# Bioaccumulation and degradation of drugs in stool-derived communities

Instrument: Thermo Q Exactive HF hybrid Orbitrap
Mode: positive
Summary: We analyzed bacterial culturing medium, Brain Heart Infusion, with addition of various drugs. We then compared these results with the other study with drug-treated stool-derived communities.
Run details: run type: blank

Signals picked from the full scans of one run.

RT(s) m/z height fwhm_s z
160 194.999 1.1e5 2 -
160 244.970 1.1e5 2 -
160 284.057 9.7e4 2 -
160 269.161 9.6e4 3 -
160 204.952 9.5e4 2 -
160 212.985 8.2e4 3 -
160 285.997 7.8e4 2 -
160 307.979 7.1e4 2 -
160 139.050 6.2e4 6 -
160 266.952 6.0e4 2 -
160 280.163 6.0e4 25 -
160 211.009 5.6e4 2 -
160 191.082 5.1e4 10 -
160 134.060 4.9e4 20 -
160 384.990 4.9e4 2 -
160 495.814 4.6e4 10 -
160 213.983 4.2e4 5 -
160 171.138 4.0e4 14 -
160 251.128 3.6e4 3 -
160 119.086 3.5e4 3 -
160 198.133 3.5e4 8 -
160 346.019 3.4e4 2 -
160 154.086 3.4e4 5 -
161 214.071 9.3e4 5 -
161 216.981 7.9e4 3 -
161 98.985 5.3e4 23 -
161 228.134 3.6e4 7 -
161 214.101 2.3e5 7 -
161 282.968 1.6e5 4 -
161 214.031 1.3e5 3 -
161 287.979 7.1e4 5 -
161 196.155 6.8e4 4 -
161 132.074 6.0e4 2 -
161 140.962 5.9e4 7 -
161 185.129 3.8e4 6 -
161 140.997 3.7e4 5 -
161 433.331 3.7e4 7 -
161 293.196 2.8e4 3 -
162 129.066 1.3e5 7 -
162 223.054 7.4e4 23 -
162 172.097 5.5e4 10 -
162 87.056 5.2e4 5 -
162 471.796 3.1e4 3 -
162 196.159 1.4e5 20 -
162 132.096 1.2e5 10 -
162 132.097 1.0e5 4 -
162 214.110 8.8e4 4 -
162 535.838 6.9e4 12 -
162 118.080 6.2e4 3 -
162 181.134 5.9e4 13 -
162 332.893 4.9e4 2 -
162 86.112 3.1e4 2 -
162 198.177 1.7e5 5 -
162 203.114 1.3e5 2 -
162 132.130 8.5e4 26 -
162 196.187 6.0e4 2 -
162 132.111 5.5e4 4 -
162 214.065 4.7e4 7 -
162 513.821 4.3e4 3 -
162 220.891 4.1e4 5 -
162 188.107 4.0e4 8 -
162 165.102 3.1e4 4 -
163 180.990 1.3e5 13 -
163 157.170 5.3e4 2 -
163 118.111 4.9e4 7 -
163 140.071 4.8e4 22 -
163 198.236 4.2e4 21 -
163 201.976 4.0e4 5 -
163 76.076 3.6e4 2 -
163 138.103 3.2e4 3 -
163 209.946 2.2e5 6 -
163 277.910 9.9e4 6 -
163 184.072 9.0e4 2 -
163 236.939 7.7e4 7 -
163 372.882 6.0e4 5 -
163 196.183 5.6e4 3 -
163 212.103 5.3e4 6 -
163 139.963 5.1e4 12 -
163 161.117 5.1e4 22 -
163 121.069 4.9e4 14 -
163 199.988 4.8e4 4 -
163 184.889 3.4e4 5 -
163 254.161 2.6e4 2 -
164 88.112 9.5e5 3 -
164 104.159 2.6e5 2 -
164 138.995 1.8e5 13 -
164 207.124 1.8e5 22 -
164 226.951 9.3e4 6 -
164 492.816 6.8e4 20 -
164 174.953 4.4e4 5 -
164 357.877 3.4e4 5 -
164 186.956 3.0e4 5 -
164 156.093 4.3e5 2 -
164 214.078 2.2e5 45 -
164 233.229 8.8e4 2 -
164 236.907 6.8e4 5 -
164 287.889 6.7e4 6 -
164 143.959 6.5e4 14 -
164 165.137 6.0e4 8 -
164 185.989 5.0e4 3 -
164 368.885 4.9e4 5 -
164 309.227 3.9e4 7 -
164 253.180 3.6e4 6 -
164 145.955 2.6e4 4 -
164 90.977 3.1e5 6 -
164 199.975 8.8e4 9 -
164 282.911 4.4e4 4 -
164 314.941 3.9e4 4 -
164 418.786 3.7e4 4 -
164 363.172 3.5e4 5 -
164 123.092 3.3e4 4 -
164 384.837 3.1e4 4 -
164 120.003 3.1e4 2 -
165 183.989 1.2e5 8 -
165 328.915 1.1e5 6 -
165 169.977 6.7e4 20 -
165 201.991 6.4e4 7 -
165 216.138 5.6e4 14 -
165 168.920 5.2e4 5 -
165 236.957 4.5e4 5 -
165 177.149 4.5e4 7 -
165 112.087 4.5e4 7 -
165 180.087 4.5e4 5 -
165 230.114 4.4e4 4 -
165 158.961 4.0e4 5 -
165 305.899 3.9e4 4 -
165 140.107 3.6e4 15 -
165 228.105 3.3e4 3 -
165 87.093 3.2e4 6 -
165 234.957 1.2e5 6 -
165 214.105 9.0e4 4 -
165 238.907 7.3e4 5 -
165 306.894 6.2e4 5 -
165 193.930 4.8e4 5 -
165 294.866 4.0e4 5 -
165 132.110 4.0e4 3 -
165 170.027 3.8e4 3 -
165 145.097 3.0e4 5 -
166 172.956 1.4e5 12 -
166 214.030 1.2e5 5 -
166 97.969 9.7e4 6 -
166 261.918 9.3e4 6 -
166 355.876 8.0e4 6 -
166 224.012 6.1e4 6 -
166 328.892 5.9e4 7 -
166 254.949 4.6e4 4 -
166 126.091 4.0e4 2 -
166 283.876 3.8e4 4 -
166 156.150 3.8e4 2 -
166 137.046 3.4e4 4 -
166 304.894 1.5e5 6 -
166 252.144 1.2e5 2 -
166 166.053 6.8e4 4 -
166 251.128 4.6e4 2 -
166 60.081 4.6e4 5 -
166 169.122 3.5e4 3 -
166 341.923 2.9e4 5 -
167 196.161 1.4e5 19 -
167 173.097 9.3e4 2 -
167 196.154 6.1e4 6 -
167 521.773 6.0e4 6 -
167 200.996 5.8e4 11 -
167 299.913 3.9e4 4 -
167 221.154 3.6e4 5 -
167 82.066 3.4e4 4 -
167 196.086 2.5e5 2 -
167 225.169 1.4e5 2 -
167 348.071 8.5e4 4 -
167 197.168 6.1e4 8 -
167 215.118 6.1e4 37 -
167 186.185 5.2e4 22 -
167 252.958 1.2e5 2 -
167 196.072 1.1e5 2 -
167 69.045 5.2e4 8 -
167 178.036 5.1e4 12 -
167 165.114 4.2e4 7 -
168 174.090 6.4e5 2 -
168 280.092 3.2e5 2 -
168 151.102 3.0e5 2 -
168 230.976 2.6e5 2 -
168 134.075 1.6e5 2 -
168 89.076 1.6e5 2 -
168 204.015 1.5e5 2 -
168 88.070 1.3e5 2 -
168 282.947 1.3e5 2 -
168 260.965 1.1e5 2 -
168 250.020 4.4e4 3 -
168 167.118 4.3e4 9 -
168 215.139 4.1e4 13 -
168 221.138 3.7e4 3 -
168 138.066 3.0e4 7 -
168 86.060 6.3e5 21 -
168 271.050 5.6e5 2 -
168 108.063 5.1e5 2 -
168 106.050 3.9e5 4 -
168 293.032 3.7e5 2 -
168 208.994 3.3e5 2 -
168 260.197 2.8e5 2 -
168 270.042 2.0e5 2 -
168 155.043 1.8e5 2 -
168 162.076 1.4e5 8 -
168 207.986 9.7e4 2 -
168 269.161 9.6e4 2 -
168 273.050 9.4e4 2 -
168 381.111 8.8e4 2 -
168 192.024 7.9e4 4 -
168 196.222 7.6e4 16 -
168 198.124 7.5e4 2 -
168 157.079 6.0e4 4 -
168 182.093 4.9e4 4 -
168 209.154 4.4e4 7 -
168 107.050 4.2e4 5 -
168 366.214 4.2e4 6 -
168 131.082 4.1e4 4 -
168 265.199 3.5e4 11 -
168 140.082 3.4e4 7 -
169 147.113 7.7e5 2 -
169 146.165 6.7e5 4 1
169 87.064 6.2e5 1 -
169 288.203 1.9e5 3 -
169 244.129 1.6e5 2 -
169 229.130 9.7e4 2 -
169 397.219 9.6e4 2 -
169 294.181 8.1e4 2 -
169 219.174 6.8e4 4 -
169 132.076 6.6e4 5 -
169 406.329 5.7e4 7 -
169 246.156 5.5e4 3 -
169 139.050 5.3e4 7 -
169 284.172 5.3e4 2 -
169 61.048 4.2e4 10 -
169 145.122 3.3e4 15 -
169 130.050 5.0e5 4 -
169 313.060 3.3e5 2 -
169 214.102 2.2e5 7 -
169 335.042 2.1e5 2 -
169 345.115 6.8e4 2 -
169 315.002 6.1e4 2 -
169 229.118 5.5e4 7 -
169 115.076 5.3e4 20 -
169 112.112 4.1e4 3 -
169 150.073 9.5e5 2 -
169 105.074 6.7e5 2 -
169 86.057 6.6e5 2 -
169 195.043 6.5e5 2 -
169 355.071 2.2e5 2 -
169 377.053 2.2e5 2 -
169 196.180 1.4e5 26 -
169 132.063 1.3e5 2 -
169 132.108 1.1e5 10 -
169 294.968 1.1e5 3 -
169 302.975 1.1e5 2 -
169 536.165 5.2e4 13 -
169 268.007 4.9e4 2 -
170 183.147 2.6e5 2 -
170 77.039 1.9e5 5 -
170 246.025 1.9e5 2 -
170 251.004 1.5e5 2 -
170 324.958 1.3e5 3 -
170 293.020 1.2e5 2 -
170 272.986 9.9e4 2 -
170 168.077 8.9e4 5 -
170 217.025 7.4e4 2 -
170 108.074 5.8e4 9 -
170 196.187 5.0e4 4 -
170 184.133 4.8e4 8 -
170 107.061 4.5e4 6 -
170 433.331 3.6e4 6 -
170 176.103 3.0e4 2 -
170 134.045 9.2e4 3 -
170 179.064 4.9e4 23 -
170 119.084 4.5e4 26 -
170 129.139 4.4e4 7 -
170 224.012 4.2e4 5 -
171 90.977 1.8e5 5 -
171 94.066 5.9e4 28 -
171 388.342 4.9e4 16 -
171 238.907 4.6e4 3 -
171 98.097 4.6e4 8 -
171 197.167 4.5e4 4 -
171 128.951 4.5e4 17 -
171 132.131 7.0e4 4 -
171 226.952 6.3e4 4 -
171 191.128 4.8e4 10 -
171 155.107 4.5e4 8 -
171 186.956 4.2e4 5 -
171 170.027 4.0e4 6 -
171 188.979 3.1e4 4 -
172 304.893 1.1e5 5 -
172 132.097 1.0e5 4 -
172 303.884 8.0e4 7 -
172 107.967 6.4e4 5 -
172 201.991 4.8e4 3 -
172 236.907 4.6e4 5 -
172 112.040 4.4e4 3 -
172 287.889 4.2e4 3 -
172 462.146 3.8e4 5 -
172 76.076 3.6e4 5 -
172 73.065 3.2e4 3 -
172 119.086 3.0e4 5 -
172 348.071 3.0e4 2 -
172 209.946 1.4e5 5 -
172 214.070 1.0e5 6 -
172 365.106 8.4e4 3 -
172 236.939 6.9e4 5 -
172 206.152 5.3e4 2 -
172 453.786 5.2e4 4 -
172 171.138 4.5e4 7 -
172 137.107 4.1e4 4 -
172 226.012 3.9e4 4 -
172 495.814 3.7e4 7 -
172 287.980 3.7e4 5 -
172 149.071 3.7e4 7 -
172 335.126 3.6e4 3 -
172 360.150 3.4e4 2 -
172 60.045 7.8e5 12 -
172 184.073 2.5e5 3 -
172 158.964 8.4e4 3 -
172 171.076 5.2e4 10 -
172 181.097 4.6e4 31 -
172 151.035 4.4e4 3 -
172 178.036 4.3e4 6 -
172 179.128 4.0e4 4 -
172 201.976 3.8e4 4 -
172 140.107 3.7e4 6 -
172 172.097 3.5e4 3 -
172 80.948 2.8e4 3 -
173 236.998 1.3e5 13 -
173 274.188 7.5e4 5 -
173 328.915 7.1e4 5 -
173 170.097 5.9e4 22 -
173 165.102 4.7e4 10 -
173 246.181 4.6e4 4 -
173 537.536 4.3e4 5 -
173 185.128 4.2e4 10 -
173 521.773 4.2e4 5 -
173 263.900 3.7e4 3 -
173 232.114 3.2e4 2 -
173 121.069 2.9e4 5 -
173 164.930 1.8e5 6 -
173 196.178 1.5e5 4 -
173 214.067 7.2e4 8 -
173 199.975 6.8e4 4 -
173 196.187 4.9e4 4 -
173 199.988 4.8e4 5 -
173 199.169 4.0e4 4 -
173 315.871 3.7e4 3 -
173 148.112 3.5e4 4 -
173 221.138 3.4e4 2 -
174 214.105 1.2e5 9 -
174 242.873 8.2e4 5 -
174 253.180 5.1e4 6 -
174 307.923 4.6e4 2 -
174 173.129 4.3e4 4 -
174 95.086 4.1e4 4 -
174 165.113 3.7e4 3 -
174 189.160 3.4e4 2 -
174 178.009 1.0e5 2 -
174 362.832 4.9e4 5 -
174 190.979 4.3e4 4 -
174 288.879 4.2e4 5 -
174 206.067 4.2e4 3 -
174 310.860 3.6e4 3 -
174 86.082 3.6e4 7 -
174 190.123 3.3e4 5 -
174 134.045 6.0e5 3 -
174 77.039 1.6e5 4 -
174 88.040 1.3e5 4 -
174 690.342 1.3e5 2 3
174 220.891 7.1e4 6 -
174 160.023 5.5e4 16 -
174 151.062 4.9e4 4 -
174 266.161 4.3e4 3 -
174 211.108 4.1e4 4 -
174 229.118 3.6e4 4 -
174 232.961 3.5e4 2 -
175 88.112 9.3e5 18 -
175 60.064 2.4e5 10 -
175 261.917 1.9e5 6 -
175 214.144 1.4e5 6 -
175 196.119 8.7e4 24 -
175 646.995 6.5e4 3 -
175 157.134 6.1e4 3 -
175 139.050 5.8e4 6 -
175 177.149 5.7e4 4 -
175 219.157 5.6e4 15 -
175 304.248 4.6e4 3 -
175 145.122 3.6e4 2 -
175 163.094 3.4e4 7 -
175 144.081 3.3e4 4 -
175 142.948 9.5e5 5 -
175 234.957 4.0e5 5 -
175 110.072 3.3e5 5 -
175 214.080 2.9e5 12 -
175 240.925 2.7e5 2 -
175 332.933 2.3e5 2 -
175 370.839 2.3e5 2 -
175 313.889 2.1e5 3 -
175 411.866 1.7e5 2 -
175 198.177 1.7e5 13 -
